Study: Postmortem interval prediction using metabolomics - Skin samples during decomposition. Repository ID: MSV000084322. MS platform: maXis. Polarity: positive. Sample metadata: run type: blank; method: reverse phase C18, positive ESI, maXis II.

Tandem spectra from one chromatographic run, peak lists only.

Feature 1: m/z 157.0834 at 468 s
m/z 155.979 = 114 / 157.054 = 197 / 157.083 = 999

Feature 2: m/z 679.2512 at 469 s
m/z 117.093 = 20 / 119.103 = 18 / 243.098 = 14 / 244.084 = 16 / 295.267 = 14 / 317.023 = 17 / 336.990 = 16 / 337.105 = 599 / 338.046 = 21 / 338.113 = 139 / 339.100 = 20 / 353.229 = 19 / 365.000 = 15 / 365.135 = 999 / 366.137 = 203 / 367.152 = 35 / 368.200 = 17 / 389.261 = 23 / 447.308 = 18 / 563.204 = 18 / 620.990 = 15 / 676.450 = 23

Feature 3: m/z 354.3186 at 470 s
m/z 76.999 = 50 / 77.010 = 45 / 95.013 = 80 / 97.049 = 70 / 97.092 = 53 / 105.069 = 44 / 111.066 = 41 / 113.070 = 45 / 115.058 = 72 / 130.073 = 42 / 131.092 = 101 / 135.073 = 50 / 145.107 = 41 / 261.225 = 43 / 313.281 = 155 / 331.302 = 999 / 332.271 = 90 / 332.303 = 245 / 333.310 = 82 / 336.226 = 41 / 349.312 = 60 / 354.320 = 940

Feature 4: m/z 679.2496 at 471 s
m/z 231.160 = 16 / 243.104 = 20 / 269.137 = 17 / 272.053 = 16 / 335.172 = 14 / 337.009 = 16 / 337.105 = 570 / 338.103 = 88 / 339.126 = 12 / 342.137 = 13 / 353.278 = 24 / 365.009 = 14 / 365.135 = 999 / 366.139 = 301 / 366.269 = 13 / 367.079 = 16 / 367.135 = 35 / 390.957 = 18 / 448.283 = 14 / 507.365 = 15 / 581.346 = 13 / 677.365 = 14

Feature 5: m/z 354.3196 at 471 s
m/z 97.053 = 40 / 97.106 = 50 / 113.068 = 35 / 119.054 = 34 / 132.048 = 41 / 161.837 = 34 / 178.989 = 44 / 203.158 = 38 / 233.088 = 41 / 233.188 = 50 / 295.295 = 40 / 303.277 = 36 / 313.292 = 196 / 314.293 = 55 / 331.247 = 92 / 331.300 = 999 / 332.305 = 366 / 333.301 = 59 / 349.276 = 88 / 349.318 = 57 / 350.317 = 89 / 354.319 = 856

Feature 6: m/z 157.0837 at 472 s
m/z 79.242 = 177 / 132.524 = 49 / 138.050 = 157 / 157.084 = 999

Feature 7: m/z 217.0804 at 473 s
m/z 96.929 = 691 / 143.050 = 852 / 175.837 = 206 / 190.042 = 999

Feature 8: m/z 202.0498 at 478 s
m/z 82.944 = 360 / 178.956 = 261 / 202.048 = 999

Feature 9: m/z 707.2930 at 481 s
m/z 258.824 = 53 / 263.231 = 82 / 321.184 = 59 / 337.100 = 107 / 340.113 = 52 / 352.991 = 35 / 362.303 = 81 / 365.137 = 999 / 366.146 = 404 / 367.138 = 72 / 367.165 = 49 / 369.312 = 54 / 374.724 = 51 / 390.191 = 63 / 390.937 = 43 / 395.141 = 53 / 403.235 = 42 / 431.988 = 52 / 492.879 = 79 / 496.256 = 38 / 559.333 = 43 / 705.528 = 44

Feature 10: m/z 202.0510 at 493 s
m/z 142.948 = 299 / 202.048 = 999

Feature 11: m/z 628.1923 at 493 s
m/z 149.031 = 287 / 155.013 = 241 / 195.108 = 270 / 223.054 = 445 / 225.035 = 283 / 225.064 = 275 / 227.047 = 254 / 283.019 = 433 / 285.012 = 387 / 285.976 = 241 / 299.069 = 487 / 300.072 = 283 / 318.233 = 221 / 321.205 = 287 / 355.069 = 612 / 359.034 = 350 / 371.106 = 999 / 372.101 = 475 / 373.071 = 395 / 445.081 = 246 / 467.307 = 275 / 626.507 = 279

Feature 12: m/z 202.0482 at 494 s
m/z 165.126 = 165 / 202.046 = 999

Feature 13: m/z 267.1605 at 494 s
m/z 95.091 = 524 / 166.029 = 573 / 249.224 = 999

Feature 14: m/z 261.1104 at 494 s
m/z 138.089 = 95 / 161.094 = 60 / 202.043 = 62 / 232.100 = 73 / 261.114 = 999

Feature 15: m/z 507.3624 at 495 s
m/z 195.108 = 102 / 251.150 = 48 / 335.222 = 71 / 365.084 = 127 / 389.163 = 79 / 507.360 = 999

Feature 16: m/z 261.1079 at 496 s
m/z 205.077 = 105 / 261.111 = 999

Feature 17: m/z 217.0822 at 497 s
m/z 80.952 = 999 / 151.649 = 320 / 151.674 = 340 / 193.973 = 939

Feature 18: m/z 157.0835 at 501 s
m/z 156.970 = 94 / 157.087 = 999

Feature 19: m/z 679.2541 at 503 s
m/z 117.088 = 28 / 147.119 = 15 / 198.863 = 14 / 250.202 = 13 / 291.296 = 16 / 334.991 = 13 / 337.102 = 453 / 338.042 = 14 / 338.108 = 98 / 339.091 = 14 / 339.126 = 13 / 365.002 = 16 / 365.136 = 999 / 365.430 = 15 / 365.977 = 14 / 366.081 = 31 / 366.141 = 215 / 367.148 = 15 / 368.148 = 13 / 389.259 = 17 / 403.122 = 14 / 563.370 = 16

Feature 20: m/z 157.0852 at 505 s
m/z 130.070 = 166 / 157.084 = 999

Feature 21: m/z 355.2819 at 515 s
m/z 137.087 = 145 / 311.182 = 106 / 313.262 = 91 / 319.049 = 43 / 319.211 = 109 / 331.313 = 167 / 353.196 = 76 / 353.266 = 65 / 355.278 = 999

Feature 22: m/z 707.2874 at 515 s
m/z 99.085 = 49 / 156.961 = 44 / 233.184 = 36 / 243.097 = 63 / 281.054 = 53 / 284.256 = 31 / 291.221 = 43 / 337.078 = 100 / 337.112 = 32 / 338.111 = 48 / 365.090 = 174 / 365.138 = 999 / 366.137 = 321 / 367.030 = 41 / 367.147 = 39 / 367.218 = 31 / 425.149 = 39 / 425.273 = 37 / 491.392 = 38 / 563.250 = 44 / 674.847 = 34 / 703.537 = 38

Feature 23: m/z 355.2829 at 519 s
m/z 109.053 = 69 / 187.982 = 158 / 222.051 = 125 / 236.235 = 128 / 242.133 = 97 / 297.250 = 161 / 310.308 = 97 / 338.260 = 183 / 355.281 = 999

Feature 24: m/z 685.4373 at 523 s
m/z 87.043 = 74 / 115.076 = 89 / 118.095 = 83 / 145.088 = 76 / 175.126 = 90 / 176.101 = 122 / 176.151 = 63 / 215.166 = 66 / 233.174 = 106 / 261.108 = 100 / 267.130 = 67 / 291.211 = 127 / 338.091 = 59 / 340.085 = 66 / 365.130 = 84 / 366.144 = 77 / 373.200 = 64 / 429.382 = 90 / 496.272 = 57 / 531.300 = 69 / 664.455 = 72 / 685.445 = 999

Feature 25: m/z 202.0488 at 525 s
m/z 162.898 = 738 / 184.968 = 999

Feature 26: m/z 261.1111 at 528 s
m/z 101.065 = 177 / 138.105 = 185 / 203.038 = 105 / 238.157 = 49 / 256.895 = 90 / 261.114 = 999

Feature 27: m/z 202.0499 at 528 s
m/z 200.976 = 183 / 201.979 = 139 / 202.049 = 999 / 202.100 = 112

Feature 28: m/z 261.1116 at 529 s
m/z 226.982 = 73 / 258.993 = 39 / 259.092 = 41 / 261.110 = 999

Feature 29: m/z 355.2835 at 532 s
m/z 128.073 = 999 / 174.161 = 689 / 263.131 = 982 / 270.174 = 982 / 337.183 = 844 / 353.075 = 603 / 353.271 = 482

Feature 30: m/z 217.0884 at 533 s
m/z 80.943 = 986 / 112.107 = 638 / 141.167 = 565 / 177.064 = 999 / 179.095 = 794

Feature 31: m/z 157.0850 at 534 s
m/z 128.051 = 57 / 157.084 = 999

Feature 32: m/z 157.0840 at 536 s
m/z 156.680 = 56 / 157.083 = 999

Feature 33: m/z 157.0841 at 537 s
m/z 97.104 = 139 / 157.085 = 999

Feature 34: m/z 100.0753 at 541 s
m/z 100.045 = 153 / 100.076 = 999

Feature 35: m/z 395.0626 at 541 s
m/z 80.949 = 126 / 145.104 = 195 / 195.094 = 78 / 206.134 = 33 / 231.054 = 91 / 241.279 = 149 / 256.083 = 114 / 257.165 = 129 / 294.024 = 46 / 295.196 = 101 / 322.250 = 116 / 323.255 = 119 / 337.027 = 119 / 337.058 = 99 / 337.103 = 999 / 338.107 = 334 / 339.115 = 111 / 341.220 = 28 / 367.174 = 121 / 377.297 = 71 / 377.324 = 136 / 393.214 = 106

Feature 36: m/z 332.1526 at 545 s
m/z 107.027 = 118 / 111.063 = 165 / 140.022 = 145 / 148.946 = 106 / 149.057 = 999 / 149.096 = 56 / 151.093 = 307 / 183.168 = 121 / 289.175 = 163 / 299.888 = 53 / 314.243 = 121 / 315.118 = 145 / 317.032 = 53

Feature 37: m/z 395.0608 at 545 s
m/z 96.094 = 148 / 159.112 = 87 / 202.032 = 107 / 256.089 = 49 / 327.854 = 90 / 333.003 = 100 / 333.287 = 129 / 336.752 = 109 / 337.065 = 158 / 337.108 = 999 / 337.164 = 39 / 337.223 = 49 / 337.858 = 39 / 337.987 = 134 / 338.100 = 156 / 342.414 = 44 / 377.341 = 75 / 393.228 = 51 / 393.277 = 141

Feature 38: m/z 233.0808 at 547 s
m/z 232.108 = 77 / 233.018 = 225 / 233.059 = 896 / 233.074 = 999 / 233.106 = 155 / 233.146 = 144

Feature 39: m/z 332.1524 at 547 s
m/z 149.007 = 61 / 149.028 = 114 / 149.063 = 999 / 150.063 = 273 / 275.102 = 84

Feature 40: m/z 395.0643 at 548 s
m/z 82.923 = 68 / 151.142 = 35 / 176.949 = 50 / 177.109 = 118 / 337.111 = 999 / 338.044 = 113 / 338.105 = 242 / 339.122 = 116 / 377.167 = 116 / 377.310 = 108 / 378.218 = 116

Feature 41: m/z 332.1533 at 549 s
m/z 107.029 = 252 / 149.008 = 173 / 149.043 = 645 / 149.062 = 999 / 149.103 = 144 / 150.056 = 123 / 160.911 = 263 / 218.081 = 133 / 233.073 = 224 / 308.075 = 87 / 330.192 = 159

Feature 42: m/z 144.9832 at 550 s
m/z 103.954 = 145 / 121.911 = 83 / 121.938 = 148 / 121.966 = 851 / 131.966 = 92 / 144.985 = 999

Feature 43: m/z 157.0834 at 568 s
m/z 114.105 = 118 / 133.977 = 98 / 157.085 = 999

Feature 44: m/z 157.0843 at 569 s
m/z 140.932 = 33 / 157.083 = 999

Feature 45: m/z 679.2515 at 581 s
m/z 243.097 = 33 / 283.198 = 27 / 283.262 = 145 / 284.270 = 62 / 327.083 = 36 / 336.935 = 22 / 337.010 = 31 / 337.102 = 440 / 338.056 = 25 / 338.111 = 137 / 344.997 = 25 / 365.043 = 51 / 365.136 = 999 / 365.202 = 21 / 366.051 = 20 / 366.146 = 125 / 389.301 = 21 / 439.210 = 26 / 495.276 = 20 / 663.454 = 40 / 676.599 = 63 / 677.625 = 25

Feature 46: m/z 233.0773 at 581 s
m/z 155.911 = 53 / 233.078 = 999

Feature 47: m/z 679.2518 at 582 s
m/z 164.983 = 16 / 243.110 = 20 / 283.193 = 25 / 283.264 = 55 / 284.259 = 49 / 337.106 = 504 / 338.096 = 55 / 363.092 = 21 / 364.910 = 18 / 365.060 = 36 / 365.137 = 999 / 366.060 = 17 / 366.142 = 118 / 367.147 = 64 / 413.263 = 19 / 495.263 = 24 / 643.522 = 21 / 660.553 = 18 / 663.446 = 24 / 676.596 = 36 / 677.562 = 23 / 677.602 = 37

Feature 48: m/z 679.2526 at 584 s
m/z 99.884 = 27 / 247.096 = 23 / 252.958 = 29 / 283.217 = 38 / 283.253 = 100 / 313.270 = 28 / 335.218 = 24 / 337.040 = 26 / 337.103 = 540 / 338.102 = 62 / 339.110 = 38 / 364.980 = 29 / 365.038 = 37 / 365.134 = 999 / 366.138 = 363 / 374.234 = 23 / 439.218 = 29 / 495.276 = 23 / 516.962 = 23 / 607.373 = 36 / 663.428 = 25 / 676.604 = 74

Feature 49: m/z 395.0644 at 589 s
m/z 195.119 = 239 / 219.057 = 139 / 265.255 = 129 / 312.135 = 37 / 321.291 = 219 / 325.086 = 123 / 337.109 = 999 / 338.069 = 139 / 338.097 = 63 / 339.399 = 96 / 377.300 = 169

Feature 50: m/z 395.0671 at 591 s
m/z 171.123 = 238 / 195.100 = 224 / 337.054 = 231 / 337.097 = 999 / 338.112 = 635 / 340.318 = 65 / 353.243 = 54 / 364.171 = 159 / 374.212 = 130 / 377.336 = 173 / 377.948 = 79 / 393.153 = 148

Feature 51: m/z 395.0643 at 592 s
m/z 97.101 = 75 / 157.076 = 98 / 195.123 = 81 / 217.091 = 101 / 218.098 = 66 / 226.957 = 76 / 336.198 = 115 / 337.108 = 999 / 337.359 = 29 / 338.097 = 196 / 339.067 = 63 / 339.128 = 50 / 359.099 = 17 / 377.333 = 92

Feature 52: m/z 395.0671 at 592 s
m/z 82.946 = 170 / 174.118 = 173 / 195.123 = 238 / 276.984 = 163 / 327.229 = 146 / 337.003 = 160 / 337.081 = 880 / 337.100 = 999 / 338.087 = 112 / 367.174 = 102 / 377.332 = 245 / 393.314 = 119

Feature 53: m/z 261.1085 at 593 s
m/z 114.141 = 300 / 180.870 = 866 / 245.050 = 550 / 245.106 = 999

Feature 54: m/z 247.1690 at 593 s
m/z 107.979 = 166 / 124.048 = 230 / 124.065 = 176 / 124.086 = 999 / 125.082 = 314 / 148.089 = 230 / 162.803 = 49 / 166.091 = 194 / 189.074 = 145 / 206.148 = 155 / 247.166 = 858

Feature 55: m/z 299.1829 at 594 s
m/z 83.080 = 147 / 169.122 = 112 / 234.205 = 125 / 238.121 = 27 / 275.078 = 115 / 297.167 = 60 / 299.180 = 999

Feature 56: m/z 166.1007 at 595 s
m/z 82.938 = 421 / 124.085 = 999 / 125.092 = 662

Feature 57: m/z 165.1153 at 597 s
m/z 84.933 = 118 / 84.956 = 259 / 101.967 = 179 / 105.031 = 233 / 107.063 = 141 / 113.964 = 164 / 117.961 = 75 / 131.977 = 170 / 143.987 = 219 / 145.020 = 115 / 156.976 = 167 / 160.978 = 184 / 161.991 = 121 / 162.012 = 492 / 165.114 = 999
